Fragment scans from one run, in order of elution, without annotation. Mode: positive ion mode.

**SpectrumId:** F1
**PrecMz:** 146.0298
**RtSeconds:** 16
ProductMz  rel. int.
81.039  26
84.043  100
127.039  27
130.048  60
137.038  33
144.105  65
//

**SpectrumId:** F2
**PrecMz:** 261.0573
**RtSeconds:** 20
ProductMz  rel. int.
115.038  6
129.963  7
162.965  7
171.056  6
197.154  6
200.960  6
203.058  6
205.999  6
217.064  9
242.823  4
243.046  14
244.047  5
261.061  100
//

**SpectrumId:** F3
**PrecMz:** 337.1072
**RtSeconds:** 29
ProductMz  rel. int.
111.058  14
209.000  9
222.035  11
249.015  9
254.982  9
258.080  9
260.106  12
271.056  13
274.002  9
300.842  8
323.015  7
330.056  7
335.250  11
337.104  100
//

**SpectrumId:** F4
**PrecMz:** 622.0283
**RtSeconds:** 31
ProductMz  rel. int.
112.036  9
246.919  9
285.951  9
288.930  10
323.102  10
337.105  13
342.925  10
392.979  8
393.976  12
455.933  11
475.986  8
538.868  9
559.019  9
622.029  100
//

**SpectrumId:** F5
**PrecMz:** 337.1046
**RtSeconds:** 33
ProductMz  rel. int.
105.032  10
191.964  8
198.948  13
232.993  12
261.067  15
288.922  10
291.935  11
294.056  9
295.189  8
303.083  8
313.991  8
322.227  11
331.882  10
337.104  100
//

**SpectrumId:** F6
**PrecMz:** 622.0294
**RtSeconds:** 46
ProductMz  rel. int.
133.954  8
245.940  10
247.008  9
247.924  8
267.934  7
285.952  11
303.009  7
331.972  8
332.834  9
475.933  7
480.333  8
514.004  9
540.012  10
622.029  100
//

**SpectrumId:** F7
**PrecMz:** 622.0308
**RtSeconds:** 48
ProductMz  rel. int.
143.024  6
245.939  16
246.924  6
267.948  6
290.922  6
317.916  7
331.962  6
410.865  11
474.465  8
477.987  7
532.972  8
539.999  12
573.457  6
622.029  100
//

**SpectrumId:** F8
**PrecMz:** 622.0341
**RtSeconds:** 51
ProductMz  rel. int.
131.956  10
164.923  8
168.971  7
204.974  11
245.936  8
265.941  10
275.922  7
373.958  8
387.044  9
476.974  8
540.025  10
540.437  10
553.099  8
622.028  100
//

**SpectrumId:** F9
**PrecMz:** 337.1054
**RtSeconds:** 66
ProductMz  rel. int.
85.104  12
138.096  7
163.076  5
233.076  6
253.883  5
255.835  11
279.945  7
282.991  6
303.955  6
307.090  6
310.930  7
320.941  9
329.932  8
337.106  100
//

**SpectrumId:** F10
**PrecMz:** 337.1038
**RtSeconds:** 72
ProductMz  rel. int.
125.962  9
146.959  7
193.041  11
195.850  8
201.005  12
205.968  7
215.018  10
218.862  6
248.960  7
277.921  11
296.827  7
302.906  13
313.089  8
337.105  100
//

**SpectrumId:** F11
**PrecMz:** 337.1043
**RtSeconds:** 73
ProductMz  rel. int.
143.004  6
153.060  7
159.090  7
184.934  6
195.005  6
215.965  8
252.934  5
256.907  6
257.964  7
261.028  10
282.927  8
293.888  10
320.996  12
337.104  100
//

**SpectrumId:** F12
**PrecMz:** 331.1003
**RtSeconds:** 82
ProductMz  rel. int.
149.059  15
201.047  5
245.070  6
279.069  3
284.030  7
287.104  17
295.069  6
307.361  5
312.179  10
329.183  6
331.097  100
//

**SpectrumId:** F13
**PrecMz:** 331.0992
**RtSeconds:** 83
ProductMz  rel. int.
149.061  12
245.096  8
269.106  6
287.106  5
329.087  6
331.102  100
//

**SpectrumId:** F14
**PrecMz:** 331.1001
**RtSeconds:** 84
ProductMz  rel. int.
147.053  14
149.064  9
158.012  9
171.021  12
185.158  10
227.076  9
245.101  9
259.816  10
263.898  9
280.051  11
282.894  10
301.951  9
303.962  13
331.102  100
//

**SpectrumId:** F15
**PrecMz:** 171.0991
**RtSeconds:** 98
ProductMz  rel. int.
84.958  13
130.007  7
148.011  7
171.101  100
//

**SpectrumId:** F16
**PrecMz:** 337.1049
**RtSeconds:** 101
ProductMz  rel. int.
89.058  9
147.046  15
150.114  9
155.008  9
211.949  11
212.015  10
229.990  9
232.926  13
281.901  11
282.972  10
296.100  10
300.912  10
318.073  10
337.107  100
//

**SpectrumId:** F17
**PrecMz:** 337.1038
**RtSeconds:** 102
ProductMz  rel. int.
89.020  7
103.039  8
146.937  6
161.013  7
206.082  9
232.813  9
265.066  10
289.964  6
295.935  9
296.914  6
313.864  9
316.914  5
333.938  5
337.102  100
//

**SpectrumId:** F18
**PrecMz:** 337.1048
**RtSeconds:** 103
ProductMz  rel. int.
131.003  16
148.954  7
163.034  9
200.924  9
201.057  7
257.032  7
257.940  7
260.931  7
280.914  9
314.950  11
328.186  9
329.193  8
334.980  8
337.105  100
//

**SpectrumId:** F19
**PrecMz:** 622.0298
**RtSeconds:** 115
ProductMz  rel. int.
125.095  10
155.117  13
245.936  10
299.128  16
385.257  9
413.023  10
467.115  10
485.128  17
501.461  11
540.006  15
601.281  10
607.164  11
619.321  14
622.026  100
//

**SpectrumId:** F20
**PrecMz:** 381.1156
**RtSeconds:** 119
ProductMz  rel. int.
124.088  4
133.089  6
171.984  4
219.064  6
220.077  10
225.116  5
237.084  10
239.045  9
246.915  5
263.048  6
334.057  3
379.053  11
381.119  100
//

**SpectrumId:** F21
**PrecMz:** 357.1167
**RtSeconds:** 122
ProductMz  rel. int.
177.056  7
233.068  6
234.065  7
245.066  10
266.996  7
272.967  6
298.081  9
299.973  6
302.900  6
313.130  10
337.201  6
345.102  6
352.013  6
357.113  100
//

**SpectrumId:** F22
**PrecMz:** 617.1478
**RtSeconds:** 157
ProductMz  rel. int.
131.001  13
199.082  10
267.942  11
271.081  12
287.053  9
308.032  9
331.096  16
343.013  11
379.062  18
473.092  10
573.094  17
580.155  12
591.168  9
617.154  100
//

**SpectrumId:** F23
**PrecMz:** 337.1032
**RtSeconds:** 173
ProductMz  rel. int.
84.958  13
101.053  12
174.015  11
177.055  12
197.010  13
209.113  13
214.982  13
228.893  9
261.050  10
283.088  9
286.013  16
314.044  12
316.869  11
337.102  100
//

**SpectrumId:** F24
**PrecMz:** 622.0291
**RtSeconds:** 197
ProductMz  rel. int.
193.978  55
222.924  100
224.036  86
247.919  59
267.935  55
270.931  52
312.916  57
325.017  57
360.043  55
375.945  70
385.882  98
394.024  64
424.029  61
604.903  77
//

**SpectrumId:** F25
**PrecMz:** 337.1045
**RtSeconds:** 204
ProductMz  rel. int.
80.948  10
84.959  8
85.055  10
143.998  12
147.090  8
189.005  19
213.950  11
229.131  10
245.987  10
276.106  10
286.947  12
309.970  9
313.202  8
337.106  100
//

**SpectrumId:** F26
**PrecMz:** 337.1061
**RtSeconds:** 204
ProductMz  rel. int.
99.077  11
131.961  11
159.137  17
206.148  18
235.903  13
242.946  12
258.019  11
268.091  12
279.063  18
306.947  12
316.993  11
319.398  12
319.955  16
337.111  100
//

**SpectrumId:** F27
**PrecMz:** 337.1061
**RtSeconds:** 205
ProductMz  rel. int.
167.047  8
179.009  7
198.999  10
216.067  5
272.919  7
297.170  4
304.872  4
307.259  9
310.681  7
318.011  8
328.899  6
335.021  4
335.062  7
337.108  100
//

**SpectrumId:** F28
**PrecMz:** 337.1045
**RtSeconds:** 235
ProductMz  rel. int.
163.067  4
168.975  5
187.032  6
205.921  7
234.896  4
256.061  5
257.005  5
259.199  5
282.903  7
293.045  5
298.039  8
317.126  4
321.116  4
337.107  100
//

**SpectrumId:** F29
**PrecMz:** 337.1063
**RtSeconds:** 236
ProductMz  rel. int.
145.049  8
147.040  11
154.066  7
197.119  8
222.172  14
237.024  7
264.924  8
295.077  10
302.941  8
305.089  11
308.881  17
312.913  7
321.169  9
337.105  100
//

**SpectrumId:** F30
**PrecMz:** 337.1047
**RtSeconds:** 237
ProductMz  rel. int.
89.001  7
115.005  7
159.017  7
219.055  7
241.008  9
266.065  7
272.010  11
277.150  10
282.880  7
295.078  8
306.024  10
329.897  7
335.189  7
337.104  100
//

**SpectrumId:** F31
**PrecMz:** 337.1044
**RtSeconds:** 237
ProductMz  rel. int.
90.945  8
98.970  13
133.961  8
165.006  14
203.104  9
204.027  9
227.063  7
228.040  8
253.937  8
261.110  14
321.935  11
325.005  11
335.042  11
337.105  100
//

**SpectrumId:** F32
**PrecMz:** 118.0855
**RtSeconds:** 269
ProductMz  rel. int.
76.039  6
85.948  7
91.049  5
118.084  100
//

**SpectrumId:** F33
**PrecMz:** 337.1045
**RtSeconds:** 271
ProductMz  rel. int.
137.009  10
150.096  10
169.126  9
203.064  8
207.063  7
256.215  6
268.841  7
287.967  7
301.025  7
301.774  7
314.078  10
331.115  11
335.093  7
337.104  100
//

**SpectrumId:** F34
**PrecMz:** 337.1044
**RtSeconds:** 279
ProductMz  rel. int.
157.020  6
239.093  5
244.025  10
268.044  6
280.966  7
292.076  8
293.182  5
298.062  6
315.069  6
315.896  8
325.179  6
328.057  6
335.264  7
337.103  100
//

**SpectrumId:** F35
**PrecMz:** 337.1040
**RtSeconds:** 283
ProductMz  rel. int.
117.087  79
143.004  67
177.007  60
178.895  81
218.864  45
225.043  55
250.237  43
269.997  52
273.191  100
292.028  52
295.867  48
297.098  67
298.128  60
315.063  60
//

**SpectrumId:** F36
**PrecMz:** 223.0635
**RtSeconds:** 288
ProductMz  rel. int.
141.959  7
153.031  4
162.007  4
168.019  4
190.998  6
203.974  5
207.034  26
208.031  7
208.969  6
209.012  20
210.014  9
211.020  5
221.118  5
223.064  100
//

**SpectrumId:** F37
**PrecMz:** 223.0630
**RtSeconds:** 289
ProductMz  rel. int.
133.009  16
157.937  10
159.002  21
177.962  23
178.965  22
191.003  41
207.036  15
208.040  17
209.010  64
223.061  100
//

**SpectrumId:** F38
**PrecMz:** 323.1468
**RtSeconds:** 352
ProductMz  rel. int.
143.996  11
166.949  6
167.025  6
206.023  5
215.091  8
247.103  7
289.029  5
295.932  9
300.960  3
323.146  100
//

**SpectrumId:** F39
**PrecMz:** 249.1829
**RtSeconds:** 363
ProductMz  rel. int.
145.046  9
155.109  7
159.029  10
176.939  8
179.943  7
188.967  7
192.960  8
198.962  9
212.996  8
214.915  13
215.100  13
242.035  9
245.944  11
249.185  100
//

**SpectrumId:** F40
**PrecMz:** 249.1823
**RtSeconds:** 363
ProductMz  rel. int.
149.053  11
149.985  10
151.052  10
163.938  11
163.971  8
175.042  8
181.129  8
191.172  7
193.088  8
201.051  10
212.147  8
213.049  7
228.205  10
249.183  100
//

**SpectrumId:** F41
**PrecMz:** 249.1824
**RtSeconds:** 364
ProductMz  rel. int.
87.018  9
138.049  13
146.995  9
177.016  8
179.023  9
180.888  8
204.006  8
205.076  13
208.024  10
209.011  12
237.087  9
245.055  9
247.239  9
249.183  100
//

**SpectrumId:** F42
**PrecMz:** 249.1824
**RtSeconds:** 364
ProductMz  rel. int.
74.931  13
147.043  11
161.000  10
180.162  11
190.994  6
201.157  12
209.119  7
211.042  7
212.978  9
220.928  10
227.967  7
230.933  7
245.102  8
249.183  100
//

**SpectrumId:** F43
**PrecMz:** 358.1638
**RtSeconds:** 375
ProductMz  rel. int.
97.031  5
110.977  6
120.015  5
151.117  5
155.029  5
191.034  5
201.004  7
228.057  6
261.032  4
277.138  10
296.922  5
297.152  4
317.225  5
358.164  100
//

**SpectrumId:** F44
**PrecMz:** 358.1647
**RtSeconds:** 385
ProductMz  rel. int.
81.068  23
130.997  13
156.035  20
189.156  12
196.114  12
205.119  13
217.034  16
228.055  25
230.053  10
261.226  9
277.141  25
306.059  10
317.147  13
358.161  100
//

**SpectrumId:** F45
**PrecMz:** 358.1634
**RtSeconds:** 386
ProductMz  rel. int.
91.049  2
156.035  4
165.044  2
170.042  3
177.010  3
194.193  2
196.118  2
228.050  3
277.141  9
284.888  3
293.054  3
311.064  6
335.183  3
358.165  100
//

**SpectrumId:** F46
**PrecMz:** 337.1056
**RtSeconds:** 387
ProductMz  rel. int.
115.965  6
188.926  6
205.018  10
219.038  6
228.061  6
234.933  7
235.041  6
237.952  7
250.063  6
251.034  8
300.045  6
314.056  6
335.276  14
337.105  100
//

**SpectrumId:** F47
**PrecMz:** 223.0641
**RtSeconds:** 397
ProductMz  rel. int.
121.023  47
160.991  38
161.034  35
165.089  41
165.958  37
188.122  51
192.879  41
194.050  38
195.037  100
198.950  35
200.962  44
205.120  54
221.147  35
223.064  87
//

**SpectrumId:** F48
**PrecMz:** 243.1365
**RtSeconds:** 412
ProductMz  rel. int.
157.984  8
163.002  11
163.110  8
169.956  8
177.943  13
178.039  9
184.119  12
186.957  11
203.143  9
206.034  8
214.997  8
217.051  8
240.105  10
243.137  100
//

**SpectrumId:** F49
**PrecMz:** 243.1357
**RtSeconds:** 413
ProductMz  rel. int.
125.037  7
125.077  6
129.938  7
147.045  9
176.025  8
176.977  8
191.058  7
197.009  7
198.975  7
210.955  8
226.030  7
227.969  7
235.008  8
243.136  100
//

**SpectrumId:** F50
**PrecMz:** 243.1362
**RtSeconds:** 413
ProductMz  rel. int.
123.013  16
135.968  9
149.058  12
150.967  13
153.966  10
157.953  11
159.010  14
171.993  14
172.069  17
193.068  12
194.137  17
197.012  12
233.997  9
243.135  100
//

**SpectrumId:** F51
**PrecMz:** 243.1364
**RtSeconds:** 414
ProductMz  rel. int.
163.901  15
178.951  14
186.026  12
187.962  12
193.039  9
205.018  14
213.000  12
213.997  11
214.982  13
216.947  11
219.980  11
237.113  15
238.044  12
243.140  100
//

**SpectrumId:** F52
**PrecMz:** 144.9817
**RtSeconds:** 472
ProductMz  rel. int.
84.961  23
121.964  100
131.961  19
144.979  96
//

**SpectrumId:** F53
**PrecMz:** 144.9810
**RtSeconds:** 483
ProductMz  rel. int.
84.962  18
86.061  11
104.057  6
121.966  100
123.970  7
144.978  55
//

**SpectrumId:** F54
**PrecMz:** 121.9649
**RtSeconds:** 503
ProductMz  rel. int.
121.049  13
121.116  5
121.966  100
122.095  25
//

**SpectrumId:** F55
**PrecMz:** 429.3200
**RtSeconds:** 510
ProductMz  rel. int.
105.069  11
186.888  6
257.878  8
320.122  7
383.182  12
398.139  7
412.816  5
417.005  10
425.041  7
429.315  100
//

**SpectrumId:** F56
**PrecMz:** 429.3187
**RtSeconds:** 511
ProductMz  rel. int.
204.934  7
277.016  7
298.202  6
329.086  6
365.800  6
383.936  7
388.895  6
415.190  5
416.890  8
429.320  100
//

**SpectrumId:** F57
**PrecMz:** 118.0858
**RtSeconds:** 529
ProductMz  rel. int.
113.957  11
118.086  100
//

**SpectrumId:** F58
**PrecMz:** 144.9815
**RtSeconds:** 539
ProductMz  rel. int.
84.957  7
121.964  100
131.960  25
144.983  55
//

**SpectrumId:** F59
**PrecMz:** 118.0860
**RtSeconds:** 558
ProductMz  rel. int.
96.500  14
118.086  100
//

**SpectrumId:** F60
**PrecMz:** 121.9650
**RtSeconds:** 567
ProductMz  rel. int.
97.989  6
103.954  11
121.965  100
//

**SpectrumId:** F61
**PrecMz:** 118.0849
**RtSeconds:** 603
ProductMz  rel. int.
80.930  7
94.014  11
94.938  8
118.084  100
//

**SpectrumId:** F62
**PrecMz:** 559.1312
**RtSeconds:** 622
ProductMz  rel. int.
223.055  3
229.944  2
267.126  2
353.823  3
356.070  2
357.075  4
373.098  5
374.098  3
447.014  3
496.464  3
519.779  3
532.989  2
552.137  3
559.132  100
//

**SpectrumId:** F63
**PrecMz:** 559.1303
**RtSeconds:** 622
ProductMz  rel. int.
128.147  3
223.073  4
225.063  3
226.880  3
287.005  3
299.061  3
333.904  4
339.238  6
372.094  3
451.017  3
459.156  3
532.772  3
532.985  3
559.133  100
//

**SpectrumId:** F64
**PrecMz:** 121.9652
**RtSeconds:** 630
ProductMz  rel. int.
103.956  11
121.964  100
//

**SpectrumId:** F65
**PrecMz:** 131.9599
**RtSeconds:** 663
ProductMz  rel. int.
97.009  11
98.940  7
121.967  100
123.964  15
125.914  5
131.961  21
//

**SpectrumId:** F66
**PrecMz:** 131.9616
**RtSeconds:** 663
ProductMz  rel. int.
99.737  6
107.940  10
121.966  100
131.962  13
//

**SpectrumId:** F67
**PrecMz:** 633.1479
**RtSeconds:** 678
ProductMz  rel. int.
181.082  3
226.029  3
287.007  4
351.218  3
353.276  3
359.030  3
372.116  5
373.098  7
397.181  4
446.118  3
551.889  3
629.306  3
631.432  3
633.148  100
//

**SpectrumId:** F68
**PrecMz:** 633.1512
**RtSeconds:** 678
ProductMz  rel. int.
195.973  3
223.072  2
225.058  3
297.093  3
355.060  4
365.162  2
372.101  3
372.149  3
373.104  3
374.097  3
383.049  2
502.733  2
553.881  3
633.151  100
//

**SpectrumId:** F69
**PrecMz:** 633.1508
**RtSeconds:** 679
ProductMz  rel. int.
167.058  4
168.056  4
176.984  3
223.054  3
224.062  3
225.042  6
241.074  3
286.013  4
299.087  3
357.072  5
371.101  5
373.096  3
447.130  4
633.149  100
//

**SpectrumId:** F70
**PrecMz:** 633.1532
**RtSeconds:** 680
ProductMz  rel. int.
198.860  4
276.989  5
412.115  5
430.090  10
442.948  4
443.097  5
451.228  5
482.205  6
513.007  4
569.350  5
629.301  4
629.468  5
630.924  5
633.149  100
//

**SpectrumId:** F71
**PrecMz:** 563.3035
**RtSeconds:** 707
ProductMz  rel. int.
405.211  15
406.216  9
419.223  7
420.232  7
433.239  7
434.247  10
447.216  26
448.219  8
461.246  10
507.269  9
535.276  8
535.303  12
536.313  9
563.299  100
//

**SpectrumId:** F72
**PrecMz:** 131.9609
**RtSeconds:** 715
ProductMz  rel. int.
102.891  5
109.019  18
116.976  6
118.957  7
121.965  100
123.967  5
131.960  16
//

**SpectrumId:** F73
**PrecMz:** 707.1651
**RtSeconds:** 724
ProductMz  rel. int.
171.047  5
225.051  5
270.976  5
298.083  9
300.066  7
315.271  4
356.058  5
371.104  5
378.974  6
413.038  8
446.120  4
467.125  5
537.052  4
707.171  100
//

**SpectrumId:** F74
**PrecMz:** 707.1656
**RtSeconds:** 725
ProductMz  rel. int.
155.180  2
225.043  4
286.012  2
299.074  2
300.061  5
301.051  2
357.059  4
373.094  3
427.307  2
431.096  2
506.990  2
565.254  2
623.977  2
707.168  100
//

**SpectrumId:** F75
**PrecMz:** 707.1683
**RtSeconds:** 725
ProductMz  rel. int.
87.978  3
211.025  3
225.036  4
252.129  3
283.029  4
362.025  3
373.104  5
409.018  3
446.076  3
447.117  3
519.133  3
521.945  3
629.351  3
707.171  100
//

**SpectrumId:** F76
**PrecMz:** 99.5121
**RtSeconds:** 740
ProductMz  rel. int.
88.002  85
93.001  83
97.009  53
98.008  100
//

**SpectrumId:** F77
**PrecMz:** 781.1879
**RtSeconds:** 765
ProductMz  rel. int.
223.069  4
225.045  3
299.057  5
301.062  2
355.070  4
356.070  4
371.097  4
372.108  7
373.097  7
374.100  3
446.120  3
447.117  4
505.105  3
781.190  100
//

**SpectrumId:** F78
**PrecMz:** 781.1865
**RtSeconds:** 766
ProductMz  rel. int.
174.070  2
224.059  2
298.073  2
301.059  2
355.068  3
356.071  4
371.102  7
372.101  7
373.098  7
429.090  3
431.086  3
445.114  2
446.122  4
781.186  100
//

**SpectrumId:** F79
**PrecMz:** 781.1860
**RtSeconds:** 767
ProductMz  rel. int.
151.041  8
168.033  12
195.984  7
209.093  9
239.123  9
243.954  7
298.082  11
372.112  12
432.091  8
459.212  9
505.108  9
779.439  8
779.507  9
781.188  100
//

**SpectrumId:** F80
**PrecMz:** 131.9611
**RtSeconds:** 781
ProductMz  rel. int.
92.947  7
111.018  8
121.967  100
122.960  4
131.960  10
//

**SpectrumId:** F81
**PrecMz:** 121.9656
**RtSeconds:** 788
ProductMz  rel. int.
121.622  4
121.965  100
122.095  10
//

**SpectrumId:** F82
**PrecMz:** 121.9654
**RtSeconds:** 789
ProductMz  rel. int.
80.927  5
90.933  3
106.010  4
116.978  3
121.964  100
//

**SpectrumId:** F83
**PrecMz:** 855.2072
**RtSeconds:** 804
ProductMz  rel. int.
225.044  10
285.013  7
299.063  15
301.062  6
355.068  17
356.069  7
357.067  7
371.098  17
372.107  8
373.102  13
430.087  8
446.121  8
447.118  10
855.204  100
//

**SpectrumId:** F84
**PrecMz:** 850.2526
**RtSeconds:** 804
ProductMz  rel. int.
91.056  21
149.047  27
225.045  20
281.050  21
285.012  37
297.080  34
299.063  82
355.070  100
356.076  44
358.979  20
359.031  40
371.105  80
373.102  21
807.990  27
//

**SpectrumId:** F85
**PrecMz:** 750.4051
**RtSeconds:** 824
ProductMz  rel. int.
174.136  7
354.904  7
357.172  7
413.183  6
506.199  6
508.200  6
693.353  13
695.350  7
696.341  8
697.350  6
709.382  100
710.380  57
711.377  32
712.389  29
//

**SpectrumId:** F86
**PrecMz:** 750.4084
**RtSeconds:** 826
ProductMz  rel. int.
693.346  10
695.348  7
709.384  100
710.384  44
711.383  50
712.383  16
713.375  5
//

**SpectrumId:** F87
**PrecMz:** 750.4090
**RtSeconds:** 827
ProductMz  rel. int.
219.096  4
693.351  11
695.353  5
709.383  100
710.387  44
711.382  51
712.386  21
//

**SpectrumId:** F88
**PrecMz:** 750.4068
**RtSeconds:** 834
ProductMz  rel. int.
219.091  6
331.142  6
693.356  5
694.349  4
695.345  5
709.382  100
710.386  33
711.387  44
712.382  17
//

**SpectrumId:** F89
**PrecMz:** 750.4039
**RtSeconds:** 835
ProductMz  rel. int.
331.145  6
638.290  6
694.343  6
695.347  6
696.355  5
707.444  6
709.382  100
710.379  25
711.308  7
711.373  19
712.383  21
713.396  6
746.392  5
747.515  5
//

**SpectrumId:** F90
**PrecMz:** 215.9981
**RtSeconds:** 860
ProductMz  rel. int.
80.948  6
87.974  29
148.983  5
152.970  11
166.094  7
173.988  100
174.148  5
174.183  5
177.087  8
187.093  7
191.996  8
200.101  7
202.107  6
215.995  17
//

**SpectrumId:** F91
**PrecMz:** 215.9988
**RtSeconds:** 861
ProductMz  rel. int.
80.947  10
82.944  9
87.949  15
87.977  45
134.068  11
156.951  11
173.990  100
174.983  22
175.105  13
175.989  16
195.972  14
198.934  15
204.018  12
213.111  17
//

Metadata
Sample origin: Citrus medica
Instrument: maXis 4G
Extract: ethanol
Material: leaf
Strain: Citron
Data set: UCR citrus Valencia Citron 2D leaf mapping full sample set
